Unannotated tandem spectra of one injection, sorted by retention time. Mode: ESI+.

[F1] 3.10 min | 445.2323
m_z = [121.063,137.057,138.057,177.068,223.096,240.057,245.083,250.143,251.149,252.150,267.169,268.169,273.067,276.996,337.072,389.098,389.201,445.229]
rel = [5.2,19.1,6.3,5.0,4.5,4.7,4.7,54.8,16.5,5.8,58.5,8.7,5.7,5.5,6.3,6.1,5.2,100.0]

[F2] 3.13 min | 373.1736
m_z = [121.069,138.065,149.059,163.047,178.948,195.034,201.118,204.062,206.050,265.187,297.993,326.929,332.136,339.007,355.951,359.014,371.164,373.172]
rel = [7.8,9.1,20.8,7.0,8.6,8.9,7.0,22.7,12.2,7.0,12.2,7.3,7.3,7.3,10.9,8.3,11.5,100.0]

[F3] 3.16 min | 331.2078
m_z = [105.032,149.059,150.062,329.189,331.209]
rel = [6.0,100.0,7.5,4.2,36.6]

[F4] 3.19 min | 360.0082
m_z = [91.062,100.973,105.045,121.034,163.073,164.075,180.084,180.139,182.083,186.988,211.107,216.941,234.034,241.051,272.004,300.937,322.867,341.082]
rel = [8.6,5.7,16.9,6.8,100.0,22.8,9.7,7.2,5.3,6.1,5.1,5.9,5.1,5.3,6.5,5.5,5.9,5.7]

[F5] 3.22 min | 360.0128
m_z = [81.032,86.099,105.033,130.066,163.076,164.078,168.082,195.078,201.060,205.017,206.042,247.935,251.922,258.058,283.070,300.974,337.384,338.094]
rel = [5.0,4.8,11.6,5.4,100.0,7.0,5.6,4.8,5.6,5.4,6.0,4.8,7.5,6.0,6.0,6.6,5.6,5.4]

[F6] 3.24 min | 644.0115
m_z = [129.052,147.035,209.133,219.103,229.154,243.942,304.152,334.095,346.899,396.072,406.403,407.031,428.141,467.045,468.486,524.269,641.007,644.013]
rel = [6.6,6.6,8.5,8.5,7.4,12.2,8.5,13.5,8.2,7.4,6.9,7.7,10.3,8.5,7.2,11.9,19.4,100.0]

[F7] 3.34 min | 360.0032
m_z = [105.033,109.100,111.082,120.079,129.100,130.065,137.081,163.073,164.079,169.031,169.077,213.080,213.113,223.099,280.987,294.982,312.121,330.786]
rel = [25.2,7.9,8.9,6.7,7.2,8.4,6.2,100.0,17.8,9.9,6.7,6.2,8.4,8.6,7.4,6.7,8.4,8.4]

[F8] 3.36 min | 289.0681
m_z = [97.993,123.088,135.045,135.083,139.041,153.018,154.018,163.040,171.000,174.133,179.030,187.077,195.007,234.119,252.056,253.135,265.026,289.070]
rel = [2.0,2.5,3.3,1.9,2.9,25.0,3.9,23.3,1.9,2.1,2.6,1.9,2.5,2.3,2.2,2.0,2.1,100.0]

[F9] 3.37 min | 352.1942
m_z = [136.075,164.069,182.048,182.080,183.083,226.051,334.859]
rel = [19.9,66.8,7.2,100.0,6.7,6.6,4.2]

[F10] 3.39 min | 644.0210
m_z = [107.088,145.047,149.061,256.165,263.231,336.942,337.100,339.132,350.148,488.096,540.023,544.094,564.062,602.015,625.188,641.004,642.112,644.015]
rel = [7.1,7.1,17.3,6.7,7.1,6.7,8.4,6.4,6.4,7.8,7.1,6.4,7.1,6.9,6.7,12.9,7.3,100.0]

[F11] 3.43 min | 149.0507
m_z = [95.048,99.043,105.033,107.065,126.045,137.000,140.950,146.005]
rel = [4.8,4.3,100.0,4.3,10.3,7.5,7.5,5.5]

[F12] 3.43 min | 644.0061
m_z = [149.061,192.088,207.031,327.151,337.107,384.153,401.132,404.009,417.162,447.233,472.497,526.940,546.577,573.050,581.095,602.053,640.996,644.008]
rel = [10.0,8.3,9.6,10.0,8.8,8.8,8.8,7.8,7.8,7.4,8.3,10.5,8.6,8.1,7.8,7.6,15.9,100.0]

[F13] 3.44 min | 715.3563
m_z = [283.115,300.108,302.124,395.023,399.069,407.181,407.222,429.801,450.181,453.183,467.204,468.210,469.210,547.863,558.001,592.284,600.645,715.355]
rel = [10.8,37.1,16.5,8.2,13.1,15.0,10.1,9.5,14.4,9.5,82.5,34.8,9.0,8.8,10.8,10.6,8.8,100.0]

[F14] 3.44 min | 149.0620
m_z = [105.011,105.034,113.962,135.036,138.010,149.060]
rel = [1.7,40.8,2.3,2.8,2.3,100.0]

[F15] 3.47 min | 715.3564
m_z = [264.096,300.112,301.118,341.163,399.072,407.182,417.081,428.206,467.205,468.210,469.203,518.254,555.868,591.269,592.289,597.890,713.348,715.357]
rel = [5.0,39.3,14.7,5.3,9.9,7.0,5.2,5.0,49.2,21.4,6.8,4.9,5.7,6.0,6.1,6.0,5.6,100.0]

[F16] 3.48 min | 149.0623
m_z = [77.039,88.075,105.033,105.073,105.960,106.036,107.064,128.049,130.089,130.959,149.059]
rel = [1.5,2.2,36.4,2.8,2.0,1.9,1.6,1.5,1.5,1.5,100.0]

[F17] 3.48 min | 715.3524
m_z = [161.930,275.127,278.034,282.098,300.110,301.119,302.117,318.138,337.107,401.273,407.181,467.152,467.202,468.213,520.833,592.296,713.354,715.350]
rel = [6.5,8.3,6.7,7.7,50.2,8.1,7.7,7.5,9.7,6.9,8.9,7.7,58.7,17.4,6.7,9.1,8.5,100.0]

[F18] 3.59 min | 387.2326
m_z = [140.999,141.949,160.077,179.077,211.150,220.095,237.081,260.053,285.063,288.131,325.149,328.176,330.074,347.244,347.284,365.021,385.181,387.234]
rel = [15.8,17.5,16.9,13.1,12.6,12.6,20.2,12.0,19.1,13.7,16.9,12.6,13.7,13.7,14.8,12.6,19.7,100.0]

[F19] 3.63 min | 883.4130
m_z = [137.063,201.055,250.142,291.065,315.137,323.091,324.093,422.165,423.164,439.197,493.193,589.254,617.250,618.257,619.259,644.036,654.015,883.413]
rel = [15.7,14.2,10.0,12.7,8.3,100.0,19.8,14.0,9.2,15.5,11.9,10.2,42.6,19.4,9.2,7.5,10.2,89.4]

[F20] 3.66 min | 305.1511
m_z = [121.090,131.047,133.035,176.981,178.062,182.025,244.138,271.073,303.050,305.152]
rel = [4.7,5.4,6.4,4.7,5.4,4.2,4.6,4.4,100.0,14.1]

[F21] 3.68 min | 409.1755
m_z = [116.987,173.103,200.110,215.115,241.102,242.107,243.113,244.117,245.129,256.118,285.123,286.128,287.138,302.124,303.134,304.136,305.148,306.154]
rel = [6.5,7.1,5.8,14.1,7.7,10.5,29.3,13.9,7.1,5.3,50.8,15.7,10.8,27.9,100.0,16.2,37.9,5.7]

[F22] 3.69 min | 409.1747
m_z = [107.050,208.098,215.022,242.110,243.110,244.118,250.065,256.121,268.154,272.982,285.124,287.142,303.084,303.134,304.141,305.149,309.994,349.177]
rel = [7.6,11.2,7.8,10.6,21.7,7.2,7.2,10.2,7.2,8.3,45.8,28.3,8.7,100.0,22.1,38.6,7.4,8.1]

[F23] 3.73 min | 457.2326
m_z = [123.044,137.057,140.044,140.067,149.061,151.046,151.074,155.089,173.141,259.137,267.072,267.181,304.135,341.143,342.899,394.238,400.004,436.197]
rel = [18.5,9.4,12.8,11.8,22.9,8.4,100.0,11.5,10.4,8.8,7.7,8.4,11.8,8.1,8.1,8.8,9.1,8.1]

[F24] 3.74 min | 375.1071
m_z = [149.060,150.060,151.095,181.013,183.029,197.006,241.951,273.029,302.040,310.999,324.145,327.049,330.036,341.064,345.062,346.065,360.086,375.104]
rel = [31.7,5.4,4.7,6.6,5.8,5.7,5.0,5.1,4.8,5.3,5.0,8.4,9.3,13.0,62.9,10.8,13.5,100.0]

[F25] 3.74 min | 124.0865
m_z = [123.098,123.929,124.039,124.086]
rel = [7.0,5.3,10.1,100.0]

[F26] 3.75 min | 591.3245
m_z = [343.166,344.165,345.172,467.228,589.299]
rel = [100.0,10.0,6.2,6.4,7.1]

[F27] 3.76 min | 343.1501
m_z = [84.959,91.052,105.033,121.101,145.062,149.055,151.081,161.124,163.075,164.077,195.032,209.037,210.069,213.003,247.098,255.989,289.212,341.206]
rel = [4.8,4.5,36.0,6.1,5.2,5.2,4.1,5.2,100.0,10.7,4.1,4.5,4.6,6.2,4.1,4.1,5.2,5.0]

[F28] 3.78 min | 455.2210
m_z = [121.028,123.047,140.068,147.082,151.075,185.977,197.013,218.081,236.090,249.053,330.134,331.132,331.154,336.074,391.112,413.023,416.895,453.171]
rel = [11.0,9.7,35.4,9.7,20.5,11.4,10.1,11.7,13.0,13.0,100.0,18.8,14.3,10.4,13.3,9.4,9.4,12.0]

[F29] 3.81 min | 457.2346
m_z = [86.100,122.031,123.043,132.105,135.115,140.061,151.076,257.058,262.216,308.223,326.206,326.234,331.128,337.106,370.120,374.221,391.127,399.074]
rel = [9.3,8.1,51.5,10.8,6.2,11.2,100.0,5.5,9.9,16.3,6.7,21.6,5.8,5.7,6.9,6.9,6.0,5.8]

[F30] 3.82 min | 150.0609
m_z = [105.034,105.994,106.039,122.009,123.046,133.076,150.063]
rel = [100.0,10.0,16.8,9.5,10.5,13.2,93.2]

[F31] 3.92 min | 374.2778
m_z = [131.085,145.100,147.120,159.116,185.132,199.149,213.164,261.184,337.252,355.262,356.265,374.276]
rel = [4.2,7.6,4.8,8.2,4.5,8.0,12.0,7.0,4.9,100.0,30.5,12.3]

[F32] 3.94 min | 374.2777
m_z = [147.117,149.060,159.115,199.148,213.163,261.185,355.264,356.267,374.277]
rel = [4.5,4.5,4.6,8.9,6.7,5.4,100.0,32.4,29.8]

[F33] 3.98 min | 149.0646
m_z = [105.034,106.037,132.002]
rel = [100.0,10.4,15.0]

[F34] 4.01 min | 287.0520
m_z = [109.103,121.071,135.075,147.045,157.083,159.988,179.088,181.056,183.023,188.992,189.108,197.011,199.082,213.057,217.005,230.126,262.141,267.094]
rel = [71.4,51.4,91.4,74.3,88.5,77.1,60.0,68.6,60.0,97.1,65.7,60.0,94.3,54.3,51.4,74.3,71.4,100.0]

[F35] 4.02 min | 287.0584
m_z = [90.975,106.028,151.023,153.019,171.001,177.018,184.109,194.023,216.025,218.133,222.997,231.138,244.947,264.997,265.026,285.109,285.178,287.057]
rel = [6.8,12.9,7.1,11.1,10.2,15.4,6.8,9.5,6.8,6.8,7.7,11.4,9.8,7.1,7.4,9.8,8.0,100.0]

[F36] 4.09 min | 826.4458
m_z = [135.001,147.118,193.051,323.104,330.912,331.123,337.103,338.120,378.132,441.442,469.214,520.041,552.997,556.689,600.572,635.175,714.482,750.954]
rel = [9.3,11.0,11.7,12.0,10.3,11.7,100.0,13.1,11.3,11.3,9.6,9.6,9.3,9.3,9.3,12.0,10.3,11.0]

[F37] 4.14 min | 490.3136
m_z = [121.067,123.084,146.079,147.117,161.120,178.124,255.212,273.221,274.225,383.296,412.323,413.324,430.331,431.335,432.316,472.344,473.354,487.553]
rel = [6.0,4.2,4.6,4.5,11.4,5.3,14.7,37.4,8.0,21.5,26.4,10.0,100.0,27.1,4.4,17.7,8.9,5.5]

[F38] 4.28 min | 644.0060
m_z = [102.066,202.037,208.075,302.036,315.126,331.086,337.104,338.113,558.002,561.235,589.861,598.027,598.102,609.348,620.191,622.030,624.030,644.011]
rel = [9.0,10.0,11.1,9.8,10.6,11.9,19.5,17.2,8.2,9.5,10.8,8.7,8.2,9.8,7.9,9.2,8.2,100.0]

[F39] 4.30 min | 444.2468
m_z = [83.052,100.070,138.095,209.121,235.146,251.180,259.042,265.124,307.078,316.103,324.237,329.078,382.990,383.094,415.995,425.103,434.190,444.251]
rel = [10.4,10.4,24.2,13.1,15.2,19.0,15.6,9.7,10.4,11.1,9.3,10.0,12.8,9.0,9.7,9.0,9.3,100.0]

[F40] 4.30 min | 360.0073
m_z = [105.038,147.038,149.059,154.015,163.075,164.076,173.987,226.029,247.927,269.114,288.114,289.112,292.988,299.187,323.083,348.207,357.418,358.016]
rel = [7.7,5.8,7.4,7.1,100.0,13.2,7.4,6.4,7.1,9.0,7.1,7.4,8.7,6.1,8.7,7.1,12.2,6.4]

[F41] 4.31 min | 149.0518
m_z = [77.031,99.003,105.035,106.022,130.000,140.052]
rel = [13.0,7.0,100.0,10.9,9.1,9.1]

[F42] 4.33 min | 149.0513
m_z = [89.023,102.091,105.034,106.039,132.004,139.006]
rel = [7.8,6.7,100.0,23.0,6.3,6.3]

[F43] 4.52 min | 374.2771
m_z = [145.100,159.117,199.148,213.163,239.179,245.154,254.202,337.253,355.263,356.266,374.276]
rel = [4.5,4.9,4.4,5.5,9.1,9.5,5.5,5.7,100.0,27.4,9.1]

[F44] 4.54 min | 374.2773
m_z = [145.100,159.117,199.147,213.163,227.179,239.178,245.154,254.204,273.184,337.252,355.263,356.267,374.276]
rel = [5.8,6.1,4.0,7.7,5.8,9.8,8.3,5.8,4.3,6.8,100.0,28.9,8.9]

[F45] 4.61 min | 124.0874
m_z = [84.079,84.961,124.087]
rel = [4.5,3.3,100.0]

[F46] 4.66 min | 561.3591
m_z = [99.082,168.034,171.079,173.969,204.101,205.141,283.157,422.135,456.141,468.279,477.092,477.167,495.256,501.087,508.525,517.679,536.751,561.360]
rel = [6.5,13.1,8.5,7.0,7.8,8.5,6.5,11.3,6.5,8.5,9.0,6.5,7.0,6.8,8.0,10.6,8.3,100.0]

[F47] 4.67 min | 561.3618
m_z = [115.078,160.954,179.048,221.157,227.121,229.916,249.794,285.068,337.108,367.299,381.064,386.084,390.958,409.061,449.271,467.276,497.596,553.285]
rel = [63.3,61.2,49.0,51.0,61.2,57.1,51.0,96.0,100.0,53.1,65.3,51.0,65.3,51.0,51.0,65.3,53.1,71.4]

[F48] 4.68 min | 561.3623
m_z = [95.086,97.080,121.065,168.040,173.127,259.132,289.144,328.959,362.999,365.006,413.240,417.859,437.173,459.880,470.221,482.007,558.548,561.358]
rel = [10.8,9.8,11.8,21.2,10.1,9.8,10.8,15.7,9.8,9.8,11.8,9.8,10.1,10.1,10.1,11.1,10.1,100.0]

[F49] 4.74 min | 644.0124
m_z = [163.029,370.821,376.999,386.061,407.064,417.088,418.968,436.673,511.659,542.819,550.653,557.163,559.137,575.237,588.179,630.244,641.293,644.014]
rel = [7.2,8.6,7.8,9.7,9.5,11.4,7.0,10.3,9.5,6.7,8.1,7.0,8.1,8.6,7.8,7.2,13.6,100.0]

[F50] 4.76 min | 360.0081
m_z = [105.036,116.006,117.990,150.039,163.047,163.075,178.991,179.111,202.161,266.212,267.093,274.015,287.994,293.911,303.959,307.692,327.994,343.260]
rel = [12.0,10.2,7.3,6.8,7.3,100.0,5.7,6.3,7.6,8.6,6.3,10.2,6.3,6.3,6.8,9.9,8.1,9.1]

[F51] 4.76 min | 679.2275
m_z = [337.105,338.106,339.111,348.026,365.072,365.138,366.140,471.097,487.073]
rel = [71.4,14.3,4.3,5.6,4.8,100.0,33.9,4.0,5.0]

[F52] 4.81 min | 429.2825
m_z = [177.025,179.005,191.063,199.148,225.053,230.113,231.261,256.114,258.114,288.924,317.219,387.256,392.660,395.997,415.978,416.042,425.188,429.285]
rel = [7.4,13.0,6.2,8.5,5.7,7.1,6.5,6.5,8.2,5.9,5.9,7.4,9.6,7.9,6.2,7.1,5.9,100.0]

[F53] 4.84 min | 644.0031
m_z = [147.052,164.918,211.150,315.118,337.108,376.096,389.050,433.101,448.694,497.000,509.156,521.476,525.028,621.051,628.475,634.251,641.014,644.009]
rel = [8.3,7.7,12.3,9.9,13.3,8.3,8.9,9.9,9.9,11.7,8.0,8.9,9.9,11.4,9.6,10.2,10.8,100.0]

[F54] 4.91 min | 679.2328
m_z = [337.104,338.104,365.137,366.142,367.146]
rel = [49.4,9.6,100.0,28.0,7.0]

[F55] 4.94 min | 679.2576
m_z = [337.105,338.107,360.883,365.064,365.140,366.140]
rel = [55.2,9.8,4.0,5.7,100.0,22.6]

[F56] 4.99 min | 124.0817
m_z = [82.063,83.063,99.946,107.061,114.956]
rel = [76.7,100.0,90.0,80.0,53.3]

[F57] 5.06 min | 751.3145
m_z = [160.995,179.012,195.143,265.069,280.900,337.108,415.073,423.156,437.126,437.192,438.151,438.194,522.299,545.015,605.159,607.080,690.028,717.860]
rel = [7.9,8.4,9.7,6.1,6.6,24.2,9.2,7.4,9.4,100.0,6.4,16.6,6.1,6.1,6.6,6.9,7.1,7.1]

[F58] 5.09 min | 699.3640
m_z = [159.009,184.068,212.173,239.127,289.157,338.087,383.163,383.268,385.237,389.191,401.000,407.064,532.078,537.314,588.280,637.194,644.004,695.465]
rel = [35.1,44.2,50.6,39.0,37.7,35.1,40.2,33.8,54.6,44.2,50.6,33.8,46.7,100.0,51.9,37.7,39.0,39.0]

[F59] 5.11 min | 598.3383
m_z = [115.071,162.054,163.057,190.050,197.133,208.061,209.051,272.191,334.220,337.103,337.252,355.263,356.268,389.090,443.060,489.191,595.338,596.249]
rel = [8.9,39.2,9.6,15.6,11.1,100.0,12.1,12.1,10.8,9.9,13.4,37.6,18.2,9.9,9.9,11.5,9.6,12.7]

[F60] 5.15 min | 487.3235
m_z = [144.050,160.993,173.079,197.015,200.095,210.898,253.187,261.149,292.925,293.205,313.277,326.955,337.107,390.416,409.014,450.217,483.329,487.322]
rel = [9.9,9.6,7.8,10.6,11.6,7.8,9.2,10.9,8.2,8.2,29.3,9.2,16.0,8.9,9.9,8.9,10.6,100.0]

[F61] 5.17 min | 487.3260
m_z = [101.098,124.126,125.025,178.998,261.068,263.048,271.144,289.080,299.090,313.271,316.980,407.056,428.986,429.210,430.204,472.988,484.262,487.321]
rel = [10.2,13.8,9.2,8.9,10.8,9.2,11.7,10.5,9.5,9.5,10.8,11.7,13.8,11.1,9.2,9.5,10.8,100.0]

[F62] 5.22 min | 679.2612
m_z = [337.105,338.113,365.070,365.134,366.139,538.520]
rel = [57.0,12.3,8.2,100.0,47.1,4.8]

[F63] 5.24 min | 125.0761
m_z = [80.052,84.052,84.959,120.982,125.077]
rel = [17.2,16.7,45.8,9.9,100.0]

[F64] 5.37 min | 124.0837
m_z = [83.059,99.948,100.953,119.027,124.087]
rel = [2.6,2.2,2.3,1.9,100.0]

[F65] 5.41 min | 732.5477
m_z = [117.090,131.075,175.148,208.062,255.945,291.223,362.656,391.086,438.138,511.727,549.316,567.855,629.097,633.721,658.042,730.523,731.021,732.557]
rel = [60.5,16.7,16.7,18.5,27.8,27.8,16.1,29.0,16.1,17.3,17.9,15.4,18.5,17.9,16.1,19.8,16.1,100.0]

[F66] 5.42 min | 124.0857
m_z = [102.973,113.964,124.087]
rel = [5.4,7.0,100.0]

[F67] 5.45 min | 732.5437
m_z = [117.090,118.094,150.975,184.073,223.896,269.016,315.075,335.971,337.110,365.381,419.175,437.951,466.527,616.337,619.285,624.311,645.586,732.549]
rel = [58.7,69.6,67.4,89.1,60.9,54.3,52.2,67.4,97.8,60.9,56.5,58.7,54.3,76.1,63.0,73.9,60.9,100.0]

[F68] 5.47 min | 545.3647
m_z = [177.011,222.941,233.080,239.087,244.080,255.209,261.118,289.181,337.055,337.106,343.048,413.090,471.008,491.021,493.998,542.296,542.426,545.368]
rel = [7.3,10.3,9.5,9.5,7.5,7.5,7.5,7.0,7.0,20.1,7.0,8.9,8.7,10.1,7.0,8.7,7.3,100.0]

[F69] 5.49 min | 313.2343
m_z = [105.033,149.060,150.064,313.234]
rel = [10.5,100.0,4.8,17.5]

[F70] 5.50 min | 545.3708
m_z = [85.022,188.015,212.925,230.028,231.096,238.157,242.126,250.918,337.109,366.135,428.131,429.881,440.224,496.943,501.510,516.273,534.234,545.369]
rel = [8.6,10.4,8.6,7.7,8.3,9.2,8.3,10.4,14.1,7.4,8.6,7.4,7.7,7.4,8.9,8.9,10.4,100.0]

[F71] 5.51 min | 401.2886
m_z = [115.957,124.120,133.967,149.061,178.906,185.036,197.020,248.143,263.170,276.130,285.004,293.968,316.030,383.332,391.245,399.263,399.307,401.287]
rel = [13.4,9.5,8.2,13.7,9.1,8.5,15.4,7.8,9.8,12.1,9.5,7.8,9.5,15.0,8.2,8.5,24.2,100.0]

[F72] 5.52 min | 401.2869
m_z = [133.968,141.987,159.009,163.036,172.064,215.029,243.983,299.155,352.003,367.001,368.003,376.062,377.007,382.022,384.328,399.236,399.310,401.288]
rel = [9.3,6.0,5.0,5.0,5.5,5.0,5.3,6.6,5.5,13.9,5.3,5.2,11.6,10.0,5.5,6.2,14.4,100.0]

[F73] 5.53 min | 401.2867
m_z = [101.096,111.084,115.960,149.062,179.000,200.147,215.023,219.021,221.957,277.027,357.370,359.098,371.051,386.985,393.948,399.083,399.307,401.289]
rel = [3.8,4.7,5.5,10.7,3.8,5.6,4.3,4.1,4.3,4.7,4.4,5.2,4.3,4.0,4.9,5.6,24.1,100.0]

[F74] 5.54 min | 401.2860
m_z = [182.052,278.322,287.092,316.921,344.924,352.931,356.995,357.236,368.991,376.994,377.024,378.999,387.872,389.103,391.020,399.078,399.306,401.288]
rel = [4.0,3.4,5.7,5.6,3.8,3.5,3.5,3.3,3.6,3.5,4.4,3.1,4.1,3.1,3.1,10.7,26.5,100.0]

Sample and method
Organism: Homo sapiens
MS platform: impact
This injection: material: feces; clinical group: healthy; method: C18 reverse phase, ESI positive, Maxis Impact HD; time: day 24; extract: ethanol-water (9:1)
Data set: Malawi Legume Study
Keywords: Stool, metabolomics
